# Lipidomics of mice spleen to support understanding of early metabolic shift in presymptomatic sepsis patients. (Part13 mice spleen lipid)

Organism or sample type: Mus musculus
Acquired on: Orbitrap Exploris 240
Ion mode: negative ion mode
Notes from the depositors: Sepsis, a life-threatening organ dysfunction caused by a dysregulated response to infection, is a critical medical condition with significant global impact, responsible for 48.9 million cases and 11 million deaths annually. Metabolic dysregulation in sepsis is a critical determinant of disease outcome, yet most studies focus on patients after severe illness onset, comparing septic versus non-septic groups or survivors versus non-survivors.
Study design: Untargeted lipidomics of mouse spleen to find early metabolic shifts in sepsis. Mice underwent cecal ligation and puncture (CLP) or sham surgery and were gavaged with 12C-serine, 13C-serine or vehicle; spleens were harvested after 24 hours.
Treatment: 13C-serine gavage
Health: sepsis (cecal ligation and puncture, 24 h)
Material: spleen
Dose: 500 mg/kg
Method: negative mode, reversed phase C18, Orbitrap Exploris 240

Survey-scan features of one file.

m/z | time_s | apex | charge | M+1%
651.104 | 120 | 3.1e7 | 1 | 54
1142.240 | 120 | 3.6e6 | 1 | 96
202.079 | 120 | 3.4e6 | 1 | 10
1141.239 | 120 | 3.0e6 | - | -
1160.164 | 120 | 2.8e6 | 1 | 112
239.060 | 121 | 4.8e7 | - | -
223.028 | 121 | 3.0e7 | - | -
313.078 | 121 | 2.3e7 | 1 | 21
581.140 | 121 | 9.3e6 | 1 | 49
240.059 | 121 | 6.3e6 | 1 | 9
1124.188 | 121 | 5.5e6 | 1 | 99
241.056 | 121 | 5.1e6 | - | -
224.027 | 121 | 4.4e6 | 1 | 7
571.111 | 121 | 3.3e6 | 1 | 48
297.047 | 121 | 3.2e6 | - | -
225.025 | 121 | 3.2e6 | - | -
480.309 | 121 | 4.5e6 | 1 | 33
680.057 | 123 | 5.0e6 | 1 | 50
670.028 | 123 | 7.1e6 | 1 | 56
673.026 | 123 | 2.4e6 | 1 | 47
454.134 | 128 | 4.6e6 | 1 | 22
206.973 | 128 | 3.0e6 | - | -
490.111 | 128 | 1.9e6 | 1 | 24
371.066 | 130 | 1.9e6 | 1 | 29
507.121 | 130 | 1.9e6 | 1 | 39
667.533 | 130 | 2.0e7 | 1 | 40
666.536 | 130 | 4.5e6 | - | -
445.238 | 132 | 3.7e6 | 1 | 23
567.088 | 134 | 3.7e7 | 1 | 50
521.082 | 134 | 1.1e7 | 1 | 46
454.134 | 134 | 3.7e6 | 1 | 23
635.076 | 134 | 2.7e6 | 1 | 44
557.059 | 134 | 2.7e6 | 1 | 43
299.026 | 134 | 2.4e6 | - | -
490.111 | 134 | 1.9e6 | 1 | 21
671.099 | 136 | 6.6e6 | 1 | 61
447.064 | 136 | 1.9e6 | 1 | 38
651.105 | 137 | 1.8e6 | 1 | 55
653.080 | 138 | 1.6e6 | 1 | 53
596.009 | 140 | 8.8e6 | 1 | 50
